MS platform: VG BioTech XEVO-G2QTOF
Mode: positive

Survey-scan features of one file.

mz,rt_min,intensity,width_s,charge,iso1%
133.094,0.82,3.0e2,1,-,-
132.133,0.82,2.9e2,2,-,-
962.563,0.82,2.7e2,1,-,-
1132.470,0.82,3.1e2,1,1,56
712.652,0.83,6.4e2,1,-,-
1130.454,0.83,4.0e2,1,-,-
315.953,0.83,4.0e2,1,-,-
632.639,0.83,3.4e2,1,-,-
710.645,0.83,6.4e2,1,-,-
628.685,0.83,6.2e2,1,-,-
634.657,0.83,3.7e2,1,-,-
718.614,0.83,2.9e2,1,-,-
336.987,0.83,6.1e2,1,-,-
632.657,0.83,5.2e2,1,-,-
504.914,0.83,2.7e2,1,-,-
450.742,0.83,6.4e2,1,-,-
335.992,0.83,4.3e2,1,-,-
672.832,0.83,3.8e2,1,-,-
601.765,0.83,3.0e2,1,-,-
588.876,0.83,6.5e2,1,-,-
716.612,0.83,3.1e2,1,-,-
151.952,0.83,3.1e2,1,-,-
460.854,0.83,2.8e2,1,-,-
315.947,0.84,3.6e2,2,-,-
294.938,0.84,3.0e2,1,-,-
376.895,0.84,6.4e2,1,-,-
547.061,0.84,3.3e2,1,-,-
164.075,0.84,3.3e2,2,-,-
418.730,0.84,4.2e2,2,-,-
628.774,0.84,2.8e2,1,-,-
265.924,0.84,5.2e2,1,-,-
517.808,0.84,4.5e2,1,-,-
463.096,0.84,3.9e2,1,-,-
196.858,0.84,3.7e2,1,-,-
421.038,0.84,5.1e2,1,-,-
308.946,0.84,4.1e2,1,-,-
477.996,0.84,3.4e2,1,-,-
132.129,0.84,3.1e2,1,-,-
660.806,0.84,3.0e2,1,-,-
408.925,0.85,6.3e2,1,-,-
524.669,0.85,4.5e2,1,-,-
326.961,0.85,3.2e2,1,-,-
183.961,0.85,4.6e2,1,-,-
394.028,0.85,4.0e2,1,-,-
365.982,0.85,3.5e2,1,-,-
247.914,0.85,5.2e2,1,-,-
519.016,0.85,4.2e2,1,-,-
183.958,0.85,3.4e2,1,-,-
219.025,0.85,3.0e2,1,-,-
189.164,0.85,5.8e2,1,-,-
195.064,0.85,5.6e2,1,-,-
437.054,0.85,2.9e2,1,-,-
387.183,0.85,2.9e2,1,-,-
259.986,0.85,2.7e2,1,-,-
366.866,0.85,2.7e2,1,-,-
425.142,0.85,2.7e2,1,-,-
114.893,0.85,6.2e2,2,-,-
195.067,0.85,5.3e2,2,-,-
297.071,0.85,5.0e2,1,-,-
398.897,0.85,3.2e2,1,-,-
397.098,0.85,2.8e2,1,-,-
296.920,0.86,4.6e2,1,-,-
480.946,0.86,4.3e2,1,-,-
209.959,0.86,4.1e2,1,-,-
298.916,0.86,3.1e2,1,-,-
349.225,0.86,4.2e2,1,-,-
298.068,0.86,3.4e2,1,-,-
396.878,0.86,3.2e2,1,-,-
157.108,0.86,5.9e2,1,-,-
349.232,0.86,5.6e2,1,-,-
105.110,0.86,5.2e2,3,-,-
132.133,0.86,3.0e2,1,-,-
386.962,0.86,3.3e2,1,-,-
243.185,0.86,6.3e2,1,-,-
314.029,0.86,5.6e2,1,-,-
397.873,0.86,3.3e2,1,-,-
176.896,0.86,3.1e2,1,-,-
325.938,0.87,5.4e2,1,-,-
313.802,0.87,5.0e2,1,-,-
351.985,0.87,4.1e2,1,-,-
321.189,0.87,4.0e2,1,-,-
358.923,0.87,2.7e2,1,-,-
309.923,0.87,4.4e2,1,-,-
351.981,0.87,4.1e2,2,-,-
314.023,0.87,3.6e2,1,-,-
133.097,0.87,3.4e2,1,-,-
459.873,0.87,3.2e2,1,-,-
310.827,0.87,2.9e2,1,-,-
424.891,0.87,5.3e2,1,-,-
376.796,0.87,3.7e2,1,-,-
314.800,0.87,3.5e2,1,-,-
515.698,0.87,3.3e2,1,-,-
414.752,0.87,6.5e2,1,-,-
543.728,0.87,3.1e2,1,-,-
416.756,0.87,2.9e2,0,-,-
275.848,0.87,6.6e2,2,-,-
148.080,0.87,5.1e2,2,-,-
515.705,0.87,2.9e2,1,-,-
543.714,0.88,3.3e2,1,-,-
341.820,0.88,5.5e2,1,-,-
381.078,0.88,3.6e2,2,-,-
189.135,0.88,6.2e2,2,-,-
442.769,0.88,3.8e2,1,-,-
259.114,0.88,3.4e2,2,-,-
265.113,0.88,3.1e2,0,-,-
141.914,0.88,2.8e2,1,-,-
222.030,0.88,3.2e2,1,-,-
186.037,0.88,3.2e2,1,-,-
285.016,0.88,3.6e2,1,-,-
134.045,0.88,3.5e2,2,-,-
242.865,0.88,3.1e2,1,-,-
159.079,0.89,5.0e2,1,1,19
120.065,0.89,4.4e2,1,-,-
223.975,0.89,3.7e2,3,-,-
341.813,0.89,3.3e2,3,-,-
102.055,0.89,3.6e2,3,-,-
376.806,0.89,2.7e2,1,-,-
247.056,0.90,3.1e2,2,-,-
215.018,0.90,4.7e2,1,-,-
219.027,0.91,6.6e2,3,1,12
122.071,0.91,5.4e2,3,-,-
310.828,0.91,4.0e2,2,-,-
144.049,0.91,2.7e2,1,-,-
176.108,0.92,6.3e2,1,-,-
131.056,0.92,3.6e2,1,-,-
212.846,0.92,2.9e2,1,-,-
372.924,0.93,3.6e2,1,-,-
247.061,0.93,3.3e2,1,-,-
407.909,0.93,4.5e2,1,-,-
115.086,0.93,3.6e2,1,-,-
372.931,0.93,5.4e2,1,-,-
353.084,0.93,3.2e2,1,-,-
273.977,0.93,4.6e2,1,-,-
469.030,0.93,3.9e2,1,-,-
371.159,0.94,3.7e2,2,-,-
138.056,0.94,3.2e2,1,-,-
344.131,0.94,3.9e2,1,-,-
760.059,0.94,3.5e2,1,-,-
565.000,0.94,4.1e2,2,-,-
328.155,0.94,2.8e2,1,-,-
857.136,0.94,4.4e2,1,-,-
1210.313,0.94,2.9e2,1,-,-
386.158,0.94,4.8e2,3,-,-
136.080,0.94,3.7e2,2,-,-
1015.250,0.94,3.0e2,1,1,43
159.073,0.94,2.8e2,1,-,-
184.074,0.94,5.4e2,2,-,-
315.126,0.94,3.8e2,2,-,-
237.023,0.94,3.8e2,1,-,-
381.082,0.94,2.7e2,1,-,-
1209.299,0.95,5.8e2,1,-,-
386.163,0.95,5.0e2,1,-,-
394.115,0.95,4.8e2,1,-,-
1209.280,0.95,3.0e2,1,-,-
458.181,0.95,2.8e2,1,-,-
394.121,0.96,5.7e2,2,-,-
904.083,0.96,3.6e2,1,-,-
205.082,0.96,3.4e2,4,-,-
372.163,0.96,2.7e2,1,-,-
244.091,0.96,4.3e2,1,-,-
344.120,0.96,3.1e2,1,-,-
612.165,0.96,6.2e2,1,-,-
671.069,0.96,6.6e2,3,-,-
555.111,0.96,5.2e2,1,-,-
382.086,0.97,3.9e2,1,-,-
235.094,0.97,2.8e2,1,-,-
458.189,0.97,6.5e2,2,-,-
328.119,0.97,6.0e2,2,-,-
668.181,0.97,5.9e2,1,-,-
539.146,0.97,3.1e2,1,-,-
504.174,0.97,2.7e2,1,-,-
398.056,0.97,6.0e2,1,-,-
555.122,0.97,4.0e2,0,-,-
554.117,0.97,6.4e2,1,-,-
532.195,0.97,5.1e2,1,-,-
129.102,0.97,3.1e2,2,-,-
584.135,0.97,2.7e2,2,-,-
344.131,0.97,3.1e2,0,-,-
128.053,0.97,2.9e2,2,-,-
348.071,0.97,2.8e2,1,-,-
554.159,0.98,6.4e2,1,-,-
664.119,0.98,4.8e2,2,-,-
591.080,0.98,4.5e2,1,-,-
539.138,0.98,4.4e2,2,-,-
372.121,0.98,3.4e2,1,-,-
145.051,0.98,3.3e2,1,-,-
584.111,0.98,2.8e2,1,-,-
177.039,0.98,6.6e2,1,-,-
198.040,0.98,6.5e2,1,-,-
478.010,0.98,5.5e2,1,1,20
397.057,0.98,5.1e2,1,-,-
256.084,0.98,3.6e2,1,-,-
584.124,0.98,3.2e2,3,-,-
555.114,0.98,5.5e2,1,-,-
382.040,0.98,4.2e2,3,-,-
553.169,0.98,5.6e2,1,-,-
477.021,0.98,3.5e2,1,-,-
244.093,0.98,6.2e2,1,-,-
197.045,0.98,4.3e2,1,-,-
532.202,0.98,3.9e2,1,-,-
477.005,0.98,3.5e2,1,-,-
313.146,0.98,5.7e2,1,-,-
585.116,0.98,4.9e2,1,-,-
127.039,0.98,4.6e2,3,-,-
131.034,0.98,2.8e2,2,-,-
515.964,0.98,2.7e2,1,-,-
555.140,0.99,5.2e2,1,-,-
197.048,0.99,4.3e2,1,-,-
527.191,0.99,3.7e2,1,-,-
372.114,0.99,3.4e2,2,-,-
504.166,0.99,3.2e2,1,-,-
482.111,0.99,3.0e2,1,-,-
382.082,0.99,6.3e2,3,-,-
344.080,0.99,6.2e2,1,-,-
112.076,0.99,5.0e2,3,-,-
303.136,0.99,3.4e2,3,-,-
359.112,0.99,5.3e2,1,-,-
328.122,0.99,4.8e2,1,-,-
265.115,0.99,4.3e2,2,-,-
478.006,0.99,3.6e2,1,-,-
174.076,0.99,2.8e2,1,-,-
146.065,0.99,4.7e2,3,-,-
513.975,0.99,6.1e2,0,-,-
555.153,0.99,3.9e2,2,-,-
325.112,0.99,3.2e2,1,-,-
309.090,1.00,3.8e2,0,-,-
169.036,1.00,3.2e2,1,-,-
398.049,1.00,3.2e2,1,-,-
325.075,1.00,3.2e2,1,-,-
393.111,1.00,4.4e2,1,-,-
397.064,1.00,3.2e2,0,-,-
393.120,1.00,4.6e2,1,-,-
438.056,1.00,2.7e2,1,-,-
576.133,1.01,6.0e2,1,-,-
244.092,1.01,4.2e2,1,-,-
258.111,1.01,5.2e2,2,-,-
555.134,1.01,4.4e2,1,-,-
310.094,1.01,2.7e2,1,-,-
360.099,1.01,4.5e2,1,-,-
460.199,1.01,3.5e2,2,-,-
313.144,1.02,6.0e2,3,1,36
513.965,1.02,5.0e2,1,-,-
359.101,1.02,4.2e2,1,-,-
265.105,1.02,2.8e2,1,-,-
312.131,1.02,5.8e2,3,-,-
382.085,1.02,4.5e2,1,-,-
343.118,1.02,3.0e2,2,-,-
397.057,1.03,2.8e2,2,1,40
346.041,1.03,4.7e2,3,-,-
310.088,1.06,5.3e2,2,-,-
235.018,1.06,4.0e2,2,-,-
250.018,1.06,3.8e2,2,-,-
162.022,1.06,3.6e2,2,-,-
175.025,1.06,4.6e2,5,-,-
131.036,1.06,2.8e2,2,-,-
198.067,1.06,4.5e2,2,-,-
343.123,1.06,2.9e2,2,-,-
184.070,1.06,3.6e2,1,-,-
358.094,1.07,4.2e2,1,-,-
265.112,1.07,4.5e2,3,-,-
230.990,1.07,4.6e2,1,-,-
198.061,1.08,5.3e2,1,-,-
250.015,1.08,2.9e2,1,-,-
133.060,1.08,5.1e2,1,-,-
391.124,1.08,4.0e2,1,-,-
358.100,1.08,6.1e2,1,-,-
162.019,1.08,2.9e2,0,-,-
346.043,1.08,5.7e2,1,-,-
131.036,1.09,4.0e2,2,-,-
176.119,1.09,3.1e2,1,-,-
141.957,1.09,4.1e2,1,-,-
133.057,1.09,4.3e2,1,-,-
310.088,1.10,4.3e2,2,-,-
175.024,1.10,5.0e2,2,-,-
175.105,1.10,4.7e2,1,-,-
172.979,1.11,2.9e2,2,-,-
176.121,1.11,2.7e2,1,-,-
258.111,1.11,3.0e2,1,-,-
263.017,1.11,4.8e2,3,-,-
162.023,1.11,3.6e2,2,-,-
131.033,1.12,5.0e2,3,-,-
133.060,1.12,3.1e2,3,-,-
346.054,1.12,3.5e2,1,-,-
310.093,1.12,3.9e2,1,-,-
230.990,1.13,4.4e2,1,-,-
157.017,1.13,3.1e2,1,-,-
196.045,1.13,3.7e2,5,-,-
175.024,1.14,4.4e2,1,-,-
230.995,1.15,3.0e2,1,-,-
310.083,1.15,4.0e2,1,-,-
197.065,1.15,3.7e2,1,-,-
175.022,1.15,5.6e2,1,-,-
169.036,1.15,2.9e2,1,-,-
177.042,1.16,2.9e2,1,-,-
118.087,1.16,5.6e2,3,-,-
133.058,1.16,3.6e2,1,-,-
162.021,1.17,3.4e2,1,-,-
230.989,1.18,5.4e2,1,-,-
133.062,1.18,3.9e2,2,-,-
197.063,1.18,3.1e2,1,-,-
118.085,1.18,5.5e2,4,-,-
233.060,1.18,3.2e2,1,-,-
310.088,1.19,4.3e2,1,-,-
147.078,1.19,3.7e2,1,-,-
230.993,1.20,3.6e2,1,-,-
179.048,1.21,6.6e2,3,-,-
177.039,1.21,3.1e2,2,-,-
147.074,1.21,5.7e2,1,-,-
158.964,1.21,2.8e2,1,-,-
358.101,1.22,2.9e2,2,-,-
131.032,1.22,3.6e2,1,-,-
311.125,1.22,3.6e2,1,-,-
158.961,1.22,3.8e2,3,-,-
310.091,1.22,3.8e2,1,-,-
310.086,1.23,4.5e2,1,-,-
148.059,1.23,2.9e2,1,-,-
157.015,1.23,4.3e2,1,-,-
133.059,1.23,3.0e2,2,-,-
131.034,1.24,5.0e2,2,-,-
196.047,1.24,4.3e2,1,-,-
358.100,1.24,2.8e2,1,-,-
175.024,1.25,6.6e2,2,-,-
133.060,1.25,3.0e2,1,-,-
310.092,1.25,3.8e2,2,-,-
233.059,1.26,3.0e2,3,-,-
157.012,1.26,3.6e2,2,-,-
179.046,1.27,4.3e2,1,-,-
169.034,1.27,2.7e2,3,-,-
177.039,1.27,3.4e2,1,-,-
310.083,1.29,2.9e2,1,-,-
309.097,1.29,4.3e2,2,-,-
358.098,1.29,3.0e2,1,-,-
133.056,1.29,2.7e2,2,-,-
147.076,1.30,4.8e2,4,-,-
309.086,1.30,3.4e2,1,-,-
250.014,1.30,4.9e2,3,-,-
327.121,1.31,4.8e2,3,-,-
196.043,1.31,3.7e2,2,-,-
329.135,1.32,4.5e2,1,-,-
250.016,1.33,4.8e2,1,-,-
233.063,1.33,3.0e2,1,1,24
309.097,1.35,5.4e2,1,-,-
309.093,1.35,5.7e2,2,-,-
147.076,1.36,3.0e2,3,-,-
130.053,1.36,4.3e2,1,-,-
147.080,1.36,3.7e2,1,-,-
118.032,1.38,4.2e2,1,-,-
162.022,1.39,2.8e2,1,-,-
169.031,1.39,4.4e2,1,-,-
382.040,1.39,4.0e2,2,-,-
348.074,1.39,3.1e2,1,-,-
358.105,1.39,2.7e2,1,-,-
130.087,1.39,3.1e2,2,-,-
310.087,1.40,2.9e2,1,1,29
348.069,1.41,3.8e2,1,-,-
182.034,1.41,3.6e2,1,-,-
358.100,1.41,3.9e2,3,-,-
186.957,1.41,2.9e2,2,-,-
196.044,1.44,4.9e2,2,-,-
175.119,1.45,6.3e2,1,-,-
177.040,1.45,2.9e2,1,-,-
186.956,1.46,2.9e2,2,-,-
158.963,1.46,5.7e2,1,-,-
251.071,1.47,2.8e2,1,-,-
302.135,1.47,3.6e2,1,-,-
175.116,1.47,6.2e2,2,-,-
311.130,1.47,2.8e2,1,-,-
346.049,1.48,3.0e2,1,-,-
133.032,1.48,5.6e2,3,-,-
133.029,1.49,4.1e2,1,-,-
265.115,1.49,2.8e2,1,-,-
116.072,1.49,3.4e2,1,-,-
251.070,1.49,2.9e2,1,-,-
196.045,1.50,4.8e2,1,-,-
196.048,1.51,3.5e2,1,-,-
358.098,1.51,2.9e2,1,-,-
186.955,1.51,3.3e2,1,1,18
159.970,1.51,2.8e2,2,-,-
196.063,1.52,6.5e2,2,-,-
265.114,1.52,3.4e2,0,-,-
251.074,1.53,2.8e2,1,-,-
251.070,1.53,4.3e2,1,-,-
196.045,1.54,5.5e2,1,-,-
503.145,1.54,3.9e2,1,-,-
251.067,1.55,3.2e2,0,1,23
482.109,1.55,3.1e2,1,-,-
346.045,1.55,3.0e2,2,-,-
196.066,1.55,5.7e2,1,-,-
615.173,1.55,3.0e2,3,-,-
175.121,1.56,4.3e2,2,-,-
196.061,1.58,4.5e2,1,-,-
482.100,1.59,2.8e2,1,-,-
130.050,1.59,5.1e2,2,-,-
186.957,1.59,3.1e2,2,-,-
215.141,1.59,2.7e2,1,-,-
482.107,1.60,4.5e2,1,-,-
263.089,1.60,3.9e2,1,-,-
310.091,1.61,3.6e2,2,-,-
175.117,1.62,4.8e2,1,-,-
358.096,1.62,3.5e2,3,-,-
